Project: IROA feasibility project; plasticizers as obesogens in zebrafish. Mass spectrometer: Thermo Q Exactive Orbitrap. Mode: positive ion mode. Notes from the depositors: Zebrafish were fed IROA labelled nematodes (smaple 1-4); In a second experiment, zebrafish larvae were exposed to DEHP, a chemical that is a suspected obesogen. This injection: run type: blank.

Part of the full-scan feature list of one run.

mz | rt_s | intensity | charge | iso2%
211.132 | 665 | 2.4e4 | - | -
544.346 | 665 | 2.1e4 | 1 | -
213.600 | 665 | 1.9e4 | - | -
369.193 | 665 | 1.8e4 | - | -
327.141 | 666 | 1.3e5 | 1 | -
90.506 | 666 | 5.9e4 | - | -
385.183 | 666 | 3.6e4 | - | -
284.961 | 666 | 2.4e4 | - | -
286.958 | 666 | 2.2e4 | - | -
410.221 | 666 | 1.9e4 | - | -
73.532 | 666 | 5.9e4 | - | -
222.119 | 666 | 8.3e4 | 2 | -
387.274 | 666 | 6.1e4 | - | -
111.080 | 666 | 1.7e4 | - | -
192.138 | 666 | 9.3e4 | 1 | -
343.114 | 666 | 1.7e4 | - | -
243.158 | 666 | 1.5e4 | - | -
343.187 | 667 | 3.0e4 | - | -
93.024 | 667 | 1.8e4 | - | -
213.185 | 667 | 3.8e4 | - | -
365.169 | 667 | 2.0e4 | - | -
83.517 | 667 | 6.3e4 | - | -
199.169 | 667 | 7.5e4 | 1 | -
99.014 | 667 | 5.0e4 | - | -
253.143 | 667 | 2.9e4 | - | -
621.418 | 667 | 2.1e4 | - | -
616.460 | 668 | 7.7e4 | 1 | -
181.159 | 668 | 2.5e4 | - | -
193.158 | 668 | 2.1e4 | - | -
181.086 | 668 | 6.0e4 | - | -
90.506 | 668 | 5.6e4 | - | -
114.017 | 668 | 5.0e4 | - | -
599.436 | 668 | 2.5e4 | - | -
116.015 | 668 | 2.0e4 | - | -
102.063 | 668 | 7.5e4 | - | -
93.024 | 668 | 2.2e4 | - | -
151.075 | 669 | 2.1e4 | - | -
83.517 | 669 | 5.0e4 | - | -
70.514 | 669 | 2.9e4 | - | -
99.505 | 669 | 1.6e4 | - | -
102.007 | 669 | 8.9e4 | - | -
90.503 | 669 | 5.0e4 | - | -
106.539 | 669 | 1.8e4 | - | -
263.055 | 670 | 3.3e4 | - | -
385.183 | 670 | 2.4e4 | - | -
224.063 | 670 | 5.1e4 | - | -
225.059 | 670 | 3.3e4 | - | -
182.039 | 670 | 2.5e4 | - | -
160.527 | 670 | 6.9e4 | 2 | -
169.533 | 670 | 6.7e4 | 2 | -
325.026 | 670 | 3.0e4 | 1 | -
233.151 | 671 | 2.1e4 | - | -
171.138 | 671 | 7.4e4 | 1 | -
90.506 | 671 | 5.4e4 | - | -
277.176 | 671 | 2.8e4 | - | -
111.055 | 671 | 2.7e4 | - | -
83.517 | 671 | 5.8e4 | - | -
341.157 | 671 | 4.1e4 | 1 | -
157.122 | 672 | 4.9e4 | - | -
81.014 | 672 | 1.8e4 | - | -
98.008 | 672 | 1.8e4 | - | -
83.517 | 673 | 5.4e4 | - | -
90.548 | 673 | 5.4e4 | - | -
102.064 | 674 | 5.3e4 | - | -
213.148 | 674 | 2.5e4 | - | -
155.106 | 674 | 1.2e5 | 1 | -
90.506 | 674 | 5.3e4 | - | -
73.532 | 674 | 5.2e4 | - | -
216.231 | 674 | 3.9e4 | - | -
183.137 | 674 | 3.0e4 | - | -
82.019 | 674 | 2.8e4 | - | -
77.998 | 675 | 2.7e4 | - | -
102.007 | 675 | 9.2e4 | - | -
96.055 | 675 | 2.0e4 | - | -
83.517 | 676 | 5.8e4 | - | -
285.130 | 677 | 1.6e4 | - | -
168.085 | 677 | 7.6e4 | 2 | -
73.532 | 677 | 5.3e4 | - | -
155.143 | 677 | 2.9e4 | - | -
211.133 | 677 | 2.5e4 | - | -
195.174 | 678 | 4.2e4 | - | -
177.164 | 678 | 1.7e4 | - | -
244.226 | 678 | 4.0e4 | - | -
174.601 | 678 | 1.9e4 | - | -
101.926 | 678 | 1.6e4 | - | -
90.507 | 679 | 5.8e4 | - | -
83.517 | 679 | 5.3e4 | - | -
81.540 | 679 | 1.6e4 | - | -
73.532 | 679 | 5.6e4 | - | -
90.548 | 679 | 5.2e4 | - | -
201.112 | 679 | 4.8e4 | - | -
103.061 | 679 | 2.3e4 | - | -
99.557 | 679 | 1.7e4 | - | -
81.014 | 679 | 1.6e4 | - | -
153.127 | 680 | 1.8e4 | - | -
268.187 | 680 | 5.5e4 | - | -
102.008 | 680 | 7.8e4 | - | -
99.014 | 680 | 4.0e4 | - | -
251.181 | 681 | 1.3e5 | - | -
102.509 | 681 | 3.6e4 | - | -
73.532 | 681 | 5.8e4 | - | -
83.517 | 682 | 5.6e4 | - | -
266.152 | 682 | 1.0e5 | - | -
273.253 | 682 | 2.8e4 | - | -
154.070 | 682 | 1.6e4 | - | -
169.122 | 682 | 7.4e4 | 1 | -
281.172 | 682 | 2.2e4 | - | -
172.169 | 682 | 1.7e4 | - | -
82.019 | 683 | 2.5e4 | - | -
211.169 | 683 | 3.0e4 | - | -
90.506 | 683 | 5.4e4 | - | -
195.137 | 683 | 3.1e4 | - | -
153.091 | 683 | 1.9e4 | - | -
83.517 | 684 | 5.1e4 | - | -
313.236 | 684 | 2.1e4 | - | -
126.005 | 684 | 1.7e4 | - | -
331.248 | 684 | 6.5e4 | 1 | -
215.163 | 684 | 3.8e4 | - | -
267.156 | 684 | 2.3e4 | - | -
295.226 | 684 | 1.9e4 | - | -
205.179 | 685 | 9.3e4 | - | -
163.093 | 685 | 5.1e4 | - | -
142.580 | 685 | 3.1e4 | - | -
205.614 | 685 | 1.8e4 | - | -
112.037 | 685 | 1.7e4 | - | -
167.143 | 685 | 1.6e4 | - | -
83.037 | 685 | 3.7e4 | - | -
173.916 | 685 | 1.6e4 | - | -
89.507 | 685 | 1.2e5 | - | -
99.014 | 686 | 4.7e4 | - | -
223.096 | 686 | 1.9e4 | - | -
181.122 | 686 | 5.3e4 | - | -
113.071 | 686 | 2.2e4 | - | -
317.196 | 687 | 6.5e4 | - | -
299.185 | 687 | 2.7e4 | - | -
334.221 | 687 | 1.9e4 | - | -
123.055 | 687 | 1.6e4 | - | -
102.007 | 688 | 8.7e4 | - | -
73.532 | 688 | 5.3e4 | - | -
115.112 | 688 | 2.5e4 | - | -
198.588 | 688 | 2.0e4 | - | -
339.177 | 688 | 1.6e4 | - | -
93.024 | 688 | 2.0e4 | - | -
674.507 | 688 | 3.7e4 | 1 | -
98.008 | 688 | 1.7e4 | - | -
353.218 | 688 | 1.6e4 | - | -
429.282 | 689 | 7.0e4 | 1 | -
407.299 | 689 | 5.8e4 | - | -
408.302 | 690 | 1.6e4 | - | -
88.023 | 690 | 1.1e5 | - | -
73.532 | 691 | 4.9e4 | - | -
317.048 | 691 | 3.1e4 | - | -
220.563 | 691 | 2.1e4 | - | -
342.101 | 691 | 3.6e4 | - | -
195.174 | 691 | 1.8e4 | - | -
235.167 | 691 | 1.6e4 | - | -
337.145 | 691 | 1.6e4 | - | -
689.146 | 691 | 1.7e4 | - | -
245.174 | 692 | 7.9e4 | 1 | -
227.164 | 692 | 3.6e4 | - | -
183.091 | 692 | 3.0e4 | - | -
299.183 | 692 | 2.2e4 | - | -
255.156 | 692 | 3.9e4 | - | -
126.005 | 692 | 1.8e4 | - | -
251.126 | 692 | 1.7e4 | - | -
167.078 | 692 | 1.8e4 | - | -
195.137 | 693 | 5.6e4 | 1 | -
213.148 | 693 | 3.4e4 | - | -
230.247 | 693 | 4.7e4 | 1 | -
172.169 | 693 | 2.8e4 | - | -
70.514 | 693 | 2.5e4 | - | -
102.008 | 694 | 7.3e4 | - | -
90.506 | 694 | 5.2e4 | - | -
99.505 | 694 | 1.6e4 | - | -
73.532 | 694 | 4.8e4 | - | -
90.503 | 694 | 4.8e4 | - | -
169.159 | 694 | 7.4e4 | - | -
209.153 | 694 | 2.1e4 | - | -
185.153 | 695 | 3.4e4 | - | -
343.295 | 695 | 2.1e4 | - | -
89.507 | 695 | 1.1e5 | - | -
175.076 | 695 | 2.6e4 | - | -
229.143 | 696 | 8.0e4 | - | -
83.517 | 696 | 5.5e4 | - | -
127.111 | 696 | 2.7e4 | - | -
296.164 | 696 | 1.8e4 | - | -
114.558 | 696 | 1.6e4 | - | -
337.073 | 696 | 1.6e4 | - | -
293.109 | 696 | 4.5e4 | 1 | -
315.090 | 696 | 2.3e4 | - | -
262.177 | 696 | 1.6e4 | - | -
272.221 | 697 | 1.8e4 | - | -
97.076 | 697 | 7.1e4 | - | -
90.550 | 697 | 4.0e4 | - | -
137.132 | 698 | 1.3e5 | 1 | -
221.117 | 698 | 2.0e4 | - | -
81.070 | 699 | 2.7e4 | - | -
165.127 | 699 | 1.9e4 | - | -
306.264 | 699 | 1.6e4 | - | -
348.275 | 699 | 3.0e4 | - | -
